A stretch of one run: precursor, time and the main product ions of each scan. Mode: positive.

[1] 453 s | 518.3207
200.111; I=4646 | 201.202; I=1271 | 301.171; I=562 | 318.210; I=3569 | 319.361; I=5562 | 333.107; I=435 | 334.230; I=375 | 385.315; I=368 | 400.144; I=2905 | 401.276; I=1338 | 409.185; I=1576 | 410.208; I=461 | 484.319; I=10000 | 485.342; I=2803 | 497.397; I=403 | 498.305; I=351 | 499.196; I=511 | 500.323; I=311

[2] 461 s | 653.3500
521.314; I=392 | 522.332; I=442 | 523.289; I=1215 | 537.281; I=1032 | 538.313; I=650 | 540.340; I=969 | 553.485; I=454 | 554.344; I=776 | 619.334; I=746 | 620.515; I=519 | 621.410; I=10000 | 622.379; I=4026 | 623.397; I=628 | 633.213; I=529 | 634.239; I=643 | 635.329; I=1004 | 636.295; I=1039 | 637.281; I=1307

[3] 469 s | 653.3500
521.330; I=536 | 522.341; I=541 | 523.297; I=1146 | 537.267; I=1409 | 538.302; I=718 | 540.385; I=1188 | 554.241; I=907 | 569.253; I=506 | 619.287; I=939 | 620.249; I=448 | 621.358; I=10000 | 622.359; I=4292 | 623.364; I=571 | 633.383; I=541 | 634.356; I=663 | 635.374; I=941 | 636.328; I=988 | 637.310; I=1450

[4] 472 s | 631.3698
284.290; I=337 | 400.164; I=623 | 434.358; I=1102 | 484.378; I=569 | 500.151; I=793 | 501.257; I=314 | 518.281; I=604 | 599.233; I=10000 | 600.258; I=2468 | 601.422; I=512 | 612.319; I=531 | 613.298; I=430 | 614.234; I=374 | 615.237; I=591

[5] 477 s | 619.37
200.111; I=1902 | 400.193; I=4910 | 401.289; I=6660 | 402.255; I=1212 | 409.205; I=2026 | 418.325; I=5913 | 419.306; I=10000 | 420.275; I=2000 | 500.216; I=2622 | 501.266; I=1359 | 519.383; I=8369 | 520.386; I=2222 | 523.306; I=3733 | 540.275; I=1597 | 599.263; I=3921 | 600.357; I=2896 | 601.383; I=1824 | 602.398; I=1034

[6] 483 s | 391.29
112.946; I=1010 | 144.051; I=566 | 149.097; I=2224 | 162.137; I=2156 | 167.015; I=487 | 215.132; I=325 | 219.183; I=362 | 260.846; I=781 | 279.026; I=1086 | 297.056; I=419 | 302.203; I=375 | 329.119; I=1619 | 344.123; I=400 | 371.207; I=501 | 372.249; I=798 | 373.439; I=1632 | 374.172; I=10000 | 375.158; I=1024

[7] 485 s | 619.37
200.096; I=1979 | 400.220; I=5327 | 401.290; I=7295 | 402.269; I=1322 | 409.222; I=2147 | 418.306; I=6299 | 419.275; I=10000 | 420.288; I=2043 | 500.309; I=2312 | 501.352; I=1298 | 519.390; I=8711 | 520.382; I=2258 | 523.279; I=4617 | 540.295; I=1451 | 599.432; I=4241 | 600.392; I=3486 | 601.362; I=1718 | 602.299; I=1042

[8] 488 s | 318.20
84.051; I=1517 | 166.203; I=578 | 185.177; I=820 | 200.102; I=10000 | 201.127; I=4756 | 220.100; I=951 | 256.889; I=719 | 270.053; I=7490 | 281.170; I=541 | 284.187; I=1118 | 291.264; I=613 | 298.089; I=1879 | 299.086; I=2461 | 300.159; I=2505 | 301.119; I=2202 | 302.199; I=847 | 307.049; I=556 | 307.970; I=624

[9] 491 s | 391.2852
113.028; I=726 | 144.060; I=685 | 149.062; I=1943 | 162.055; I=2098 | 167.008; I=439 | 215.064; I=346 | 260.911; I=656 | 279.070; I=776 | 297.171; I=403 | 302.321; I=515 | 329.177; I=1664 | 356.094; I=333 | 371.109; I=655 | 372.353; I=847 | 373.404; I=1324 | 374.205; I=10000 | 375.200; I=1008

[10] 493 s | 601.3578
166.177; I=320 | 201.209; I=1434 | 283.257; I=616 | 301.166; I=396 | 319.251; I=451 | 401.271; I=10000 | 483.342; I=458 | 500.243; I=3870 | 501.297; I=1017 | 581.307; I=301 | 583.348; I=522

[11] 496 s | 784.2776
311.131; I=2313 | 328.158; I=1674 | 329.165; I=6069 | 330.311; I=619 | 354.201; I=620 | 456.154; I=3093 | 468.196; I=748 | 604.234; I=3213 | 605.275; I=976 | 623.314; I=475 | 630.249; I=1210 | 648.241; I=3696 | 649.254; I=1072 | 764.494; I=1215 | 765.527; I=6001 | 766.309; I=10000 | 767.265; I=3994 | 768.307; I=754

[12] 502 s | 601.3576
166.175; I=408 | 201.123; I=1388 | 283.168; I=601 | 301.211; I=403 | 319.281; I=396 | 401.286; I=10000 | 483.259; I=398 | 500.252; I=4065 | 501.256; I=1117 | 516.255; I=376 | 583.344; I=517

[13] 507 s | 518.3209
200.112; I=6064 | 201.126; I=2103 | 298.871; I=1019 | 299.963; I=676 | 301.223; I=720 | 318.211; I=6709 | 319.281; I=10000 | 320.260; I=1592 | 333.113; I=585 | 400.169; I=4880 | 401.268; I=3286 | 402.256; I=743 | 485.335; I=3870 | 486.403; I=711 | 500.351; I=688 | 501.298; I=804 | 502.224; I=1229 | 503.156; I=2231

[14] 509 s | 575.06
173.096; I=4033 | 201.092; I=1154 | 319.341; I=1488 | 373.195; I=10000 | 374.285; I=2164 | 391.309; I=1541 | 401.297; I=9922 | 402.295; I=2573 | 419.266; I=2559 | 475.448; I=1713 | 531.557; I=1248 | 532.705; I=4539 | 533.436; I=1365 | 541.299; I=1536 | 555.331; I=6143 | 556.317; I=4268 | 557.318; I=2710 | 558.297; I=2445

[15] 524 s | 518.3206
200.093; I=5181 | 201.127; I=1931 | 298.763; I=1029 | 318.210; I=6416 | 319.270; I=10000 | 320.275; I=1398 | 329.144; I=661 | 333.105; I=876 | 385.251; I=583 | 400.219; I=4375 | 401.271; I=2888 | 402.341; I=704 | 485.291; I=3328 | 486.336; I=708 | 500.292; I=729 | 501.348; I=657 | 502.403; I=1196 | 503.300; I=1656

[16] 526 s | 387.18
105.035; I=7686 | 127.002; I=2499 | 147.114; I=2133 | 185.088; I=4536 | 202.074; I=10000 | 203.108; I=1243 | 239.147; I=1890 | 263.028; I=1987 | 265.105; I=1376 | 266.935; I=1373 | 281.052; I=5752 | 296.208; I=1429 | 339.307; I=3442 | 367.381; I=3044 | 368.344; I=3340 | 369.281; I=3250 | 370.311; I=2065 | 371.229; I=3438

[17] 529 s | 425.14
247.135; I=2386 | 329.024; I=1621 | 334.983; I=1345 | 336.034; I=1150 | 365.298; I=1541 | 366.331; I=2136 | 377.266; I=1346 | 378.371; I=1693 | 379.208; I=6343 | 380.187; I=6411 | 381.167; I=2800 | 394.377; I=2001 | 405.125; I=7734 | 406.188; I=6611 | 407.190; I=10000 | 408.242; I=5869 | 409.315; I=1121 | 414.186; I=2896

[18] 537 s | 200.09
114.032; I=370 | 136.092; I=2944 | 137.109; I=307 | 140.084; I=919 | 154.061; I=10000 | 155.090; I=948 | 164.059; I=501 | 165.087; I=319 | 182.088; I=4021 | 183.102; I=825

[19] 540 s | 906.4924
635.324; I=399 | 653.264; I=878 | 671.281; I=2000 | 672.335; I=518 | 689.284; I=2688 | 690.427; I=709 | 707.273; I=2175 | 708.321; I=595 | 725.265; I=1761 | 726.333; I=608 | 743.384; I=603 | 803.437; I=585 | 846.555; I=994 | 862.521; I=958 | 886.443; I=758 | 887.355; I=487 | 888.466; I=1140 | 890.413; I=10000

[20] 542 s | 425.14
231.161; I=1161 | 247.178; I=1913 | 328.351; I=1244 | 336.373; I=1183 | 365.118; I=1201 | 366.209; I=1960 | 379.203; I=7007 | 380.222; I=6196 | 381.108; I=2554 | 394.413; I=1547 | 405.140; I=6270 | 406.223; I=5835 | 407.331; I=10000 | 408.336; I=4182 | 409.329; I=1511 | 413.985; I=1853 | 415.037; I=1538 | 415.861; I=1656

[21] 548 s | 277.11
84.077; I=325 | 175.090; I=1178 | 202.967; I=6045 | 204.023; I=629 | 219.074; I=4749 | 220.139; I=713 | 233.102; I=10000 | 235.168; I=409 | 240.734; I=699 | 250.037; I=658 | 250.776; I=3621 | 257.186; I=648 | 258.163; I=1449 | 259.158; I=1525 | 260.171; I=625 | 261.295; I=475

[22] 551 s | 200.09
111.141; I=589 | 114.141; I=328 | 136.147; I=2742 | 140.076; I=751 | 154.066; I=10000 | 155.073; I=903 | 164.096; I=537 | 182.096; I=3921 | 183.058; I=857

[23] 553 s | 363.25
99.063; I=1715 | 185.066; I=2340 | 195.225; I=1763 | 201.142; I=2400 | 203.154; I=3623 | 242.954; I=1683 | 246.877; I=2922 | 305.166; I=2234 | 317.192; I=1874 | 332.834; I=3525 | 334.298; I=2419 | 334.960; I=3997 | 340.410; I=2208 | 343.136; I=5381 | 344.202; I=10000 | 346.264; I=3730 | 347.114; I=2969 | 352.336; I=1975

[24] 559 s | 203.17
86.059; I=3047 | 129.057; I=2169 | 132.086; I=1339 | 137.083; I=2661 | 141.155; I=1294 | 154.033; I=2878 | 155.078; I=10000 | 156.081; I=1165 | 157.107; I=1173 | 165.154; I=1432 | 174.191; I=2051 | 183.034; I=6626 | 184.064; I=3193 | 185.049; I=6836 | 186.057; I=2238 | 187.042; I=2017 | 188.087; I=1956 | 193.947; I=1285

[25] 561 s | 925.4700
862.428; I=367 | 888.489; I=507 | 904.553; I=388 | 906.442; I=10000 | 907.486; I=4414 | 908.468; I=1576 | 909.472; I=364

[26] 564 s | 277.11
175.097; I=1309 | 202.983; I=6631 | 203.998; I=609 | 219.098; I=4749 | 220.157; I=702 | 230.825; I=387 | 233.058; I=10000 | 235.203; I=425 | 240.924; I=334 | 246.996; I=310 | 249.209; I=427 | 250.102; I=468 | 250.776; I=3147 | 257.306; I=651 | 258.196; I=1429 | 259.125; I=1442 | 260.091; I=457 | 261.063; I=426

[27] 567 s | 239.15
89.107; I=1409 | 133.053; I=10000 | 134.057; I=619 | 151.040; I=884 | 163.083; I=587 | 177.030; I=2734 | 195.127; I=537 | 219.115; I=314 | 221.120; I=1390

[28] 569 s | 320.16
84.048; I=2158 | 184.042; I=660 | 185.138; I=739 | 200.127; I=9014 | 201.135; I=4634 | 202.099; I=633 | 220.095; I=904 | 239.212; I=881 | 261.094; I=1342 | 261.827; I=6631 | 270.215; I=10000 | 291.144; I=829 | 291.940; I=655 | 300.109; I=2286 | 301.128; I=2661 | 302.199; I=2048 | 303.303; I=1942 | 311.769; I=5601

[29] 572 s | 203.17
86.080; I=3472 | 128.982; I=1770 | 132.096; I=960 | 137.111; I=2527 | 141.151; I=1040 | 154.058; I=2793 | 155.078; I=10000 | 156.073; I=1195 | 157.103; I=1225 | 165.094; I=1548 | 174.226; I=2231 | 175.162; I=1015 | 183.051; I=6382 | 184.163; I=3154 | 185.108; I=6548 | 186.123; I=2417 | 187.120; I=1730 | 188.124; I=1088

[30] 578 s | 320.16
84.026; I=2498 | 119.107; I=1771 | 200.127; I=10000 | 201.141; I=5615 | 220.235; I=1290 | 256.956; I=1067 | 261.099; I=1632 | 261.819; I=8179 | 270.075; I=9912 | 270.917; I=3792 | 272.004; I=892 | 291.090; I=875 | 300.269; I=2869 | 301.202; I=2649 | 302.241; I=2070 | 303.269; I=2588 | 309.364; I=1115 | 311.751; I=5664

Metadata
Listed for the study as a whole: Streptomyces cattleya RLe1, Streptomyces mobaraensis RLe3, Streptomyces albospinus RLe7, Kitsatospora nipponensis RLe10
Acquired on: Thermo Finnigan LTQ-FT-ICR
Preparation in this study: Colonies excised from agar plates, extracted with ACN/MeOH or ACN/water (with or without formic acid), sonicated, centrifuged; UPLC C18 coupled to MicrOTOF-QII, positive ESI, data-dependent MS/MS.
Treatment: monoculture (no partner)
Medium: ISP-2 agar
Dataset: Lychnophora Endophytes Coculture 01
